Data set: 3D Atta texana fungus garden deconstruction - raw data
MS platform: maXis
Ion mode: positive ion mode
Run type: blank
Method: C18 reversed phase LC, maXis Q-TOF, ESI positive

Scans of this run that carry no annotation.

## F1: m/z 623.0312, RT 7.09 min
Mass,abundance
540.007,999
623.033,928
477.990,342
558.017,315
475.994,257
393.972,240
455.987,200
415.974,167
331.955,140
413.977,137

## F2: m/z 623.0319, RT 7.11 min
Mass,abundance
540.006,999
623.032,856
477.990,361
558.016,328
393.971,236
475.995,212
455.990,188
413.977,158
415.973,125
331.955,113

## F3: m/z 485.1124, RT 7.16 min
Mass,abundance
485.112,999
227.044,173
224.063,121
299.059,112
302.060,108
301.059,88
223.062,72
228.037,67
226.045,54
225.051,53

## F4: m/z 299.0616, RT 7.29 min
Mass,abundance
299.062,999
283.030,832
266.999,479
225.043,284
284.031,263
285.027,189
281.052,171
267.999,166
226.045,107
268.996,95

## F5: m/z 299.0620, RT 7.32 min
Mass,abundance
299.060,999
283.030,802
267.002,560
284.030,333
268.000,235
225.041,203
268.992,189
227.036,183
281.049,142
282.049,139

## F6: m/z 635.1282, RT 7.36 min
Mass,abundance
635.130,999
357.066,167
633.445,163
356.074,127
302.061,112
303.060,82
299.060,71
234.053,63
354.253,63
225.051,55

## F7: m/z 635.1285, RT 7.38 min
Mass,abundance
635.128,999
633.464,229
223.061,120
287.012,100
357.074,81
227.045,71
372.099,69
231.216,67
255.060,66
301.062,62

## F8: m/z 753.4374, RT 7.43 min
Mass,abundance
753.436,999
184.078,156
577.526,103
481.286,88
129.054,85
387.119,70
578.539,67
195.006,65
332.280,64
163.149,59

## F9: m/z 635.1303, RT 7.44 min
Mass,abundance
635.131,999
301.060,98
357.065,84
300.067,64
372.079,48
227.038,41
356.073,37
358.073,35
633.149,35
302.056,33

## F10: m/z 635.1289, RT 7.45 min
Mass,abundance
635.129,999
357.070,75
356.073,51
301.060,41
225.047,34
300.067,31
285.014,31
223.064,30
299.060,28
358.079,25

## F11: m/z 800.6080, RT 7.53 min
Mass,abundance
184.073,999
195.003,339
185.075,117
95.088,46
197.009,46
625.515,43
529.190,40
254.840,37
339.275,36
363.295,36

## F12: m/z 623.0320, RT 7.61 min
Mass,abundance
540.006,999
623.032,872
477.989,305
558.015,271
393.971,224
455.986,200
475.994,198
413.975,136
331.954,133
415.972,117

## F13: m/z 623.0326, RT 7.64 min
Mass,abundance
540.006,999
623.031,878
477.988,404
558.016,287
393.970,267
475.993,225
455.988,187
415.973,172
413.977,166
331.954,142

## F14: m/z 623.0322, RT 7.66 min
Mass,abundance
540.006,999
623.031,853
477.991,363
558.016,309
393.972,260
475.994,235
455.987,193
413.977,152
415.973,150
541.010,145

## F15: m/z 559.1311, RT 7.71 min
Mass,abundance
559.131,999
301.059,75
357.067,74
287.008,58
223.064,57
227.041,55
225.048,53
299.062,47
358.068,42
300.063,39

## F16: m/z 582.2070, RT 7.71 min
Mass,abundance
299.063,999
355.069,689
167.057,544
223.063,510
300.062,463
225.041,409
285.010,408
301.060,256
344.975,204
239.095,196

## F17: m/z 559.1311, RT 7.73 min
Mass,abundance
559.131,999
301.060,104
357.068,97
225.045,86
223.063,81
299.062,73
225.057,72
227.040,72
287.006,67
226.045,58

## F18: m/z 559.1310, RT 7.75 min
Mass,abundance
559.131,999
225.042,153
301.063,150
227.041,117
226.043,107
225.061,99
357.066,91
223.062,87
285.010,85
299.065,64

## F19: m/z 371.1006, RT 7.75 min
Mass,abundance
285.007,999
299.061,501
268.978,349
283.033,331
303.021,262
286.013,256
267.002,239
167.057,210
281.053,187
304.016,135

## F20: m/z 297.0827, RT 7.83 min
Mass,abundance
283.030,999
266.999,419
225.043,286
281.051,260
265.020,207
284.030,175
285.025,128
267.998,128
248.989,72
282.050,54

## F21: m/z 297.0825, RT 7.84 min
Mass,abundance
283.030,999
266.999,447
225.044,258
284.031,189
265.021,163
285.026,153
281.053,132
268.000,112
226.044,58
282.051,57

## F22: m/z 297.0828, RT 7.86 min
Mass,abundance
283.031,999
266.999,603
225.041,386
281.052,201
267.997,197
284.029,190
265.021,154
247.013,101
227.023,91
207.032,84

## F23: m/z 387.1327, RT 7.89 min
Mass,abundance
167.056,999
299.061,910
149.045,230
300.062,202
283.031,192
281.051,138
168.056,121
301.061,94
147.065,86
225.043,85

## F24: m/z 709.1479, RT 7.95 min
Mass,abundance
709.149,999
357.069,129
355.072,83
358.070,69
224.064,64
301.061,59
225.043,56
356.074,49
299.063,48
184.073,45

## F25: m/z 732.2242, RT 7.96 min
Mass,abundance
184.075,999
195.003,188
355.071,131
310.311,125
223.068,115
225.043,89
299.067,81
590.545,79
594.942,76
589.533,74

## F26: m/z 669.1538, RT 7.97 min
Mass,abundance
622.031,999
299.057,282
355.071,275
223.065,240
285.011,160
623.031,147
300.058,113
357.073,88
359.028,77
227.039,68

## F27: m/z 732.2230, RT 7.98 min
Mass,abundance
184.072,999
195.004,145
589.558,142
591.572,128
185.080,76
168.059,75
299.058,65
590.550,62
325.275,56
729.134,56

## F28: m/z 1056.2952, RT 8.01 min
Mass,abundance
355.069,999
299.061,976
239.096,883
225.044,571
359.031,370
415.039,356
356.067,348
429.085,343
167.053,267
240.095,221

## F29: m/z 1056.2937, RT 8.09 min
Mass,abundance
239.095,999
355.069,703
299.063,489
356.072,396
359.027,332
429.083,302
300.062,203
167.054,186
225.046,171
281.051,169

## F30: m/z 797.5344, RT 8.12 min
Mass,abundance
184.074,999
195.004,882
603.530,128
125.002,50
196.000,46
797.527,41
565.353,37
563.608,35
149.132,34
164.025,34

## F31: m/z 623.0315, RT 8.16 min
Mass,abundance
623.032,999
540.006,942
477.990,404
558.016,365
475.995,256
393.970,247
455.986,204
413.978,177
415.972,154
541.009,152

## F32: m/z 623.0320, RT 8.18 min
Mass,abundance
540.007,999
623.033,867
477.989,400
558.017,391
393.971,272
475.994,265
455.988,202
413.978,177
331.955,159
415.973,154

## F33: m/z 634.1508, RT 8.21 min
Mass,abundance
634.150,999
357.067,103
358.069,72
301.059,58
356.070,52
287.008,45
223.062,44
225.058,39
359.066,35
300.063,33

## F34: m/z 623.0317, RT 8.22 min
Mass,abundance
540.007,999
623.031,970
477.991,433
558.015,294
393.971,256
455.986,207
475.995,198
415.972,175
413.977,156
331.952,115

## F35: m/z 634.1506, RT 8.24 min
Mass,abundance
634.150,999
357.068,112
358.067,109
301.059,102
287.007,79
356.070,75
224.065,64
359.065,59
223.063,58
225.058,51

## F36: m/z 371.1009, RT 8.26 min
Mass,abundance
285.010,999
299.066,243
303.018,196
268.980,150
266.997,146
355.073,134
281.055,124
286.013,113
300.058,107
287.008,101

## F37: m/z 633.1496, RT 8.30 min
Mass,abundance
633.147,999
357.066,318
301.061,231
299.067,196
355.070,179
287.007,133
356.066,131
286.010,114
300.068,99
359.044,97

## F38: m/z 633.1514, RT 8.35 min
Mass,abundance
633.150,999
357.070,200
225.043,146
359.036,130
355.077,89
223.067,80
286.013,77
287.000,76
356.078,76
376.082,66

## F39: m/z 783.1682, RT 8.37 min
Mass,abundance
184.073,999
783.166,245
299.061,136
360.029,52
124.998,48
195.006,46
355.070,39
223.063,38
185.074,33
357.075,31

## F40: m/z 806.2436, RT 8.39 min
Mass,abundance
355.068,999
223.065,594
184.073,338
356.073,321
299.063,269
372.104,239
429.092,223
371.106,200
225.046,196
267.007,179

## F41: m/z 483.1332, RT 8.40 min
Mass,abundance
483.133,999
301.059,250
227.037,244
302.055,231
287.009,201
226.046,192
224.065,165
225.041,147
356.064,132
299.059,115

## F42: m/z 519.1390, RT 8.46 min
Mass,abundance
299.062,999
167.055,389
300.061,285
344.976,246
225.043,191
281.052,136
149.045,116
239.094,112
283.031,97
301.060,85

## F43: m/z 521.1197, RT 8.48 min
Mass,abundance
299.062,999
225.043,811
223.063,400
167.056,300
300.062,234
226.043,172
301.059,149
344.977,118
281.052,104
283.029,83

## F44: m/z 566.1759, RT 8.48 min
Mass,abundance
299.062,999
223.063,724
355.066,431
300.065,407
225.046,394
310.309,379
237.081,347
224.062,280
282.279,240
167.057,228

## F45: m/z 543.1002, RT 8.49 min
Mass,abundance
543.099,999
225.046,117
301.064,81
227.040,80
224.066,75
223.061,66
227.023,58
302.066,45
300.064,44
109.104,29

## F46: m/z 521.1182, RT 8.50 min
Mass,abundance
299.062,999
225.043,874
300.066,483
223.062,370
167.055,332
281.053,290
345.985,179
301.064,147
344.984,133
283.028,126

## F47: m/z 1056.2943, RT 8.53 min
Mass,abundance
355.069,999
239.094,765
299.062,745
356.070,381
167.056,363
359.028,333
357.067,263
429.091,261
240.096,251
300.064,247

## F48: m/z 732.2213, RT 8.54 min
Mass,abundance
184.073,999
239.094,143
591.538,116
155.180,92
563.506,79
310.309,75
195.005,73
589.554,73
592.568,73
593.575,71

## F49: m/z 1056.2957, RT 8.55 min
Mass,abundance
355.070,999
299.061,754
239.095,749
359.029,533
429.089,458
225.044,377
356.072,332
167.055,302
357.071,251
300.062,218

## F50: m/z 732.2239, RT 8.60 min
Mass,abundance
184.074,999
195.005,270
310.314,217
591.541,168
353.306,150
167.056,143
239.101,110
339.292,108
311.314,107
589.555,104

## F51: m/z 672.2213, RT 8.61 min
Mass,abundance
167.054,999
418.998,484
299.066,361
475.006,305
355.067,297
419.998,276
420.997,270
149.043,266
239.096,197
359.032,182

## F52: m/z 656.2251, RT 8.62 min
Mass,abundance
167.057,999
133.078,420
418.994,420
149.045,357
168.057,231
132.082,220
475.006,218
419.990,192
400.981,144
299.063,139

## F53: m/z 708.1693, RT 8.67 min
Mass,abundance
708.169,999
357.068,122
356.071,79
358.067,75
301.059,71
361.028,64
299.061,64
355.070,61
223.064,60
300.063,47

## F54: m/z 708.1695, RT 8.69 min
Mass,abundance
708.172,999
357.070,167
356.072,167
299.062,139
358.070,139
225.059,130
301.062,130
287.008,112
361.025,107
362.028,82

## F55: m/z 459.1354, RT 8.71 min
Mass,abundance
237.080,999
239.094,197
238.079,157
181.073,152
223.066,139
299.061,120
167.060,79
297.047,64
149.042,58
457.342,57

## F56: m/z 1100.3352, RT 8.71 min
Mass,abundance
355.069,999
239.094,610
299.062,502
359.030,370
167.057,334
429.087,287
356.066,283
221.082,239
430.099,233
357.066,209

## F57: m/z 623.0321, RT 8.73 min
Mass,abundance
540.006,999
623.031,880
477.989,380
558.014,335
475.995,272
393.970,264
455.987,223
415.973,170
331.953,163
413.978,156

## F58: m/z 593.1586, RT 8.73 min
Mass,abundance
239.094,999
167.056,658
418.996,646
299.060,577
285.014,362
419.995,263
344.973,204
400.986,186
281.048,177
149.045,153

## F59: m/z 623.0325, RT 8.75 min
Mass,abundance
540.006,999
623.031,824
477.989,393
558.017,315
475.993,244
393.969,236
455.987,192
331.953,165
415.972,146
413.975,146

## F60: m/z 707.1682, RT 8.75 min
Mass,abundance
707.169,999
357.068,236
356.070,201
355.070,150
301.059,120
359.034,110
299.060,100
223.061,90
360.028,86
361.030,70

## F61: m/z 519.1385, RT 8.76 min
Mass,abundance
299.061,999
167.054,650
359.026,224
344.980,199
281.051,165
225.048,134
300.057,126
326.966,111
283.052,101
327.962,94

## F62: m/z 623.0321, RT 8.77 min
Mass,abundance
540.007,999
623.032,830
477.989,400
558.016,346
475.994,280
393.971,279
455.986,216
413.977,182
331.955,154
415.972,143

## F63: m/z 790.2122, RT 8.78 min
Mass,abundance
184.074,999
185.078,110
313.242,72
167.054,40
481.274,39
681.390,37
603.535,34
401.214,31
604.546,28
195.008,26

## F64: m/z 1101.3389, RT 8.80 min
Mass,abundance
239.094,999
355.072,933
299.061,615
356.070,605
429.087,492
167.055,288
360.027,251
357.067,249
430.093,232
359.021,215

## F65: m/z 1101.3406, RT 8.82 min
Mass,abundance
355.070,999
239.095,855
299.063,772
359.030,434
357.068,349
356.073,348
430.085,306
429.090,261
225.038,259
240.092,249

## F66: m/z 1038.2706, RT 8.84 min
Mass,abundance
355.070,999
239.094,864
299.062,849
225.043,388
359.030,370
167.055,364
356.072,295
240.097,218
429.086,208
415.035,205

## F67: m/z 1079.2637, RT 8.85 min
Mass,abundance
1077.266,999
1079.268,866
357.066,564
355.072,543
356.071,373
371.101,293
373.096,293
372.101,251
359.027,244
301.064,231

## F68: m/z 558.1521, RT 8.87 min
Mass,abundance
558.150,999
225.048,242
362.027,175
300.064,141
302.057,138
305.014,122
357.064,119
303.064,107
266.994,105
226.040,102

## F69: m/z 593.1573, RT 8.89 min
Mass,abundance
299.062,999
285.010,868
355.070,797
239.095,533
167.056,328
225.042,298
356.070,244
418.994,235
300.062,190
303.019,189

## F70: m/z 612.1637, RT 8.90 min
Mass,abundance
299.061,999
223.063,692
225.043,627
355.069,609
300.062,282
356.071,209
285.010,182
301.061,142
224.064,138
281.051,134

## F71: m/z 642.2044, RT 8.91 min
Mass,abundance
237.079,999
355.069,859
299.062,815
285.010,431
223.064,303
359.030,302
356.070,275
225.043,255
300.063,209
238.079,208

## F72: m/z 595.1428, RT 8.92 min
Mass,abundance
299.060,999
225.043,437
285.010,399
355.070,378
223.063,361
167.055,278
418.995,242
300.061,241
239.094,215
356.071,156

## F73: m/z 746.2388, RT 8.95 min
Mass,abundance
167.057,999
239.095,774
299.062,610
184.073,423
359.030,403
475.001,366
355.071,354
195.003,348
225.042,324
418.989,299

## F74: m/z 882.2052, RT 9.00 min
Mass,abundance
167.055,999
595.934,562
239.093,554
596.934,506
299.060,467
594.938,434
683.007,432
478.961,334
684.010,313
225.042,259

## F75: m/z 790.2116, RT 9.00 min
Mass,abundance
184.072,999
167.057,177
185.078,137
355.069,131
237.078,118
371.102,72
239.096,68
489.053,58
603.533,56
95.086,54

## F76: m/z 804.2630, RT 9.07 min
Mass,abundance
355.070,999
299.059,698
359.030,537
184.072,482
167.056,327
371.106,320
239.093,290
541.122,266
223.061,261
300.065,238

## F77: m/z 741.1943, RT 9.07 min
Mass,abundance
299.062,999
167.055,555
359.029,555
239.095,340
225.043,220
300.062,199
360.029,162
344.975,154
355.072,152
415.037,145

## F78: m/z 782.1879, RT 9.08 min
Mass,abundance
782.187,999
357.069,332
355.069,252
299.062,201
356.071,183
301.062,146
360.029,126
300.063,119
359.029,116
361.026,116

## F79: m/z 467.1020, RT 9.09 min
Mass,abundance
467.101,999
361.028,36
227.038,30
362.034,27
167.052,26
207.106,17
151.045,15
300.063,14
301.066,14
363.020,13

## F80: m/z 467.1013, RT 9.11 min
Mass,abundance
467.101,999
361.037,31
168.055,26
167.064,19
225.041,19
153.014,18
465.223,17
369.802,17
223.065,15
241.205,15

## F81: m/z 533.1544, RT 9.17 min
Mass,abundance
237.080,999
225.044,498
238.081,181
167.055,180
311.099,170
241.038,163
239.075,147
181.070,142
239.095,127
359.029,108

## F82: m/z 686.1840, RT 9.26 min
Mass,abundance
299.062,999
355.070,766
223.064,713
225.043,435
356.070,271
300.062,241
359.027,222
285.008,217
224.064,155
429.089,149

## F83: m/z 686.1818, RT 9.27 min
Mass,abundance
299.062,999
355.070,792
223.063,723
225.043,460
356.071,244
300.062,230
285.010,228
359.029,203
429.090,132
357.068,131

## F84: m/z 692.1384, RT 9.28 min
Mass,abundance
692.138,999
357.066,84
301.059,82
299.061,65
223.063,59
358.068,57
300.061,53
225.059,52
302.059,46
224.063,43

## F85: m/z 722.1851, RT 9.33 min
Mass,abundance
722.187,999
237.080,612
239.078,559
357.069,549
301.060,541
238.080,431
299.062,411
362.028,409
361.028,403
359.030,387

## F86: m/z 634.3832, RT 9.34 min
Mass,abundance
252.950,999
234.940,173
253.950,144
276.987,127
254.948,108
277.986,24

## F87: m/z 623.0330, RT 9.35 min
Mass,abundance
540.006,999
623.033,889
558.019,393
477.987,340
393.970,242
475.992,234
455.984,169
415.970,161
541.009,148
351.961,135

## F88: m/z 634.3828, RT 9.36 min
Mass,abundance
252.950,999
253.949,145
234.939,124
254.948,96
276.986,92
294.999,32

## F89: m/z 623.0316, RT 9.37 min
Mass,abundance
540.006,999
623.032,966
477.991,298
558.017,273
455.985,192
415.973,163
393.969,159
475.996,148
413.977,141
541.008,136

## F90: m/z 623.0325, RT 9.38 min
Mass,abundance
540.005,999
623.031,743
477.990,444
558.017,382
393.971,277
475.996,220
455.988,192
331.953,161
413.975,148
415.973,144

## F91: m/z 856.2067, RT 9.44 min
Mass,abundance
856.206,999
357.068,158
355.069,150
356.070,121
299.062,72
361.026,69
358.068,68
301.060,64
359.028,60
373.096,54

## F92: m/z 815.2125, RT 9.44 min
Mass,abundance
355.069,999
299.061,778
239.094,615
359.028,340
167.055,317
356.070,309
285.009,296
225.042,244
300.062,197
415.036,184

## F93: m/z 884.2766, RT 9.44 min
Mass,abundance
357.068,999
299.063,668
356.071,550
355.069,545
361.025,369
358.063,323
300.061,261
373.093,249
359.025,241
543.126,222

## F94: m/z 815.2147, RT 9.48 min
Mass,abundance
299.060,999
355.069,784
239.095,762
167.055,414
225.041,336
359.034,293
285.014,289
356.070,244
344.977,208
300.067,205

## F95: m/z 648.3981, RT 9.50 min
Mass,abundance
252.949,999
234.939,169
253.949,133
254.948,99
276.984,55
291.000,37
333.050,22
235.939,21
309.013,21

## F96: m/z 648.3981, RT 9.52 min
Mass,abundance
252.952,999
234.941,225
253.953,106
254.950,91
216.931,49
257.952,43
202.173,40
237.105,37
292.007,37
294.999,35

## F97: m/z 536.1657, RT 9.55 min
Mass,abundance
299.061,999
167.055,345
300.063,250
344.976,215
415.037,162
239.094,137
281.052,132
301.060,125
359.029,115
149.045,110

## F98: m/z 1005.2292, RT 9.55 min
Mass,abundance
1005.231,999
1003.242,527
355.071,331
357.065,243
299.059,194
356.070,152
359.027,115
301.063,111
371.105,109
223.068,105

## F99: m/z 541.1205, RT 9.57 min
Mass,abundance
541.121,999
301.059,85
299.061,53
300.062,46
167.055,35
302.060,23
346.972,21
169.053,17
239.097,13
283.051,11

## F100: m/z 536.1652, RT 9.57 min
Mass,abundance
299.062,999
167.055,373
300.063,235
344.977,209
281.051,150
239.095,137
415.038,130
301.060,124
225.043,105
359.028,104

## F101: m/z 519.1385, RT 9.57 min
Mass,abundance
299.062,999
167.055,437
300.062,262
344.976,236
281.051,150
225.043,125
149.045,120
239.096,113
283.031,102
301.061,100

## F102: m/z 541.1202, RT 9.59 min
Mass,abundance
541.120,999
301.059,82
299.062,52
300.061,51
167.057,37
302.061,31
169.053,21
346.973,20
283.049,20
168.057,16

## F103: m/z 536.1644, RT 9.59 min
Mass,abundance
299.061,999
167.055,409
300.062,238
344.976,186
415.037,148
281.051,145
239.094,143
301.060,128
359.028,125
225.043,98

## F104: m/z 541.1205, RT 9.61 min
Mass,abundance
541.120,999
301.059,126
299.060,78
300.063,63
167.056,46
302.060,40
346.975,32
169.052,25
149.045,24
168.055,18

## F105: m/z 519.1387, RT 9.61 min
Mass,abundance
299.062,999
167.055,387
344.976,286
300.064,242
301.061,184
281.052,171
225.044,149
283.030,141
359.027,130
239.093,101

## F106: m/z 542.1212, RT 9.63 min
Mass,abundance
542.120,999
300.063,80
301.061,74
302.062,65
167.056,54
299.061,50
168.056,37
303.058,29
347.975,22
282.050,17

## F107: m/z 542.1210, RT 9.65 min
Mass,abundance
542.119,999
301.060,170
302.061,137
169.050,80
346.973,72
167.056,62
303.059,53
300.064,52
227.037,40
347.975,38

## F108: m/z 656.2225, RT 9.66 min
Mass,abundance
237.079,999
238.079,190
239.077,121
311.095,91
299.063,37
653.530,37
223.065,32
280.161,29
225.042,28
133.112,26

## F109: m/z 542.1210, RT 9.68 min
Mass,abundance
542.124,999
301.061,173
302.058,92
300.063,68
284.036,60
283.050,59
168.055,54
303.055,51
170.054,50
361.022,40

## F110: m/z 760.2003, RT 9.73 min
Mass,abundance
355.069,999
299.061,791
223.063,627
356.070,315
225.044,290
285.010,248
371.100,244
359.028,226
300.062,206
357.066,176

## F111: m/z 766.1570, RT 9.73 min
Mass,abundance
766.158,999
357.070,211
301.061,178
299.063,158
223.065,151
356.071,145
355.071,126
300.063,107
358.070,95
225.058,82

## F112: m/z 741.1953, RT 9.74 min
Mass,abundance
299.061,999
167.055,850
359.026,641
239.096,509
355.070,374
225.043,297
300.063,279
415.036,244
285.010,243
149.045,212

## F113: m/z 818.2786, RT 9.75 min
Mass,abundance
237.080,999
355.072,940
299.058,877
359.031,616
373.076,523
541.119,416
357.066,400
239.094,370
429.086,356
356.067,332

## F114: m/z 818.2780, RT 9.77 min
Mass,abundance
237.079,999
299.061,925
355.069,827
359.028,812
167.054,504
373.076,415
541.120,367
225.044,311
300.060,302
357.068,298

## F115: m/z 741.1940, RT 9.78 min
Mass,abundance
299.062,999
167.055,646
359.027,620
239.095,494
300.062,357
225.044,250
355.072,230
344.977,199
360.032,172
415.035,171

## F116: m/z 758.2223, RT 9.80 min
Mass,abundance
299.062,999
359.028,533
355.069,405
239.095,402
167.055,382
225.043,331
300.061,283
415.038,266
429.088,173
360.029,170

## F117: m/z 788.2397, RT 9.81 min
Mass,abundance
355.070,999
299.061,687
359.028,507
285.007,361
237.078,350
223.066,313
225.046,270
356.070,263
429.086,261
300.059,184

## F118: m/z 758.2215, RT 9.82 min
Mass,abundance
299.062,999
359.029,579
239.095,442
167.056,380
355.070,327
415.037,285
225.043,264
300.062,253
429.089,183
360.028,157
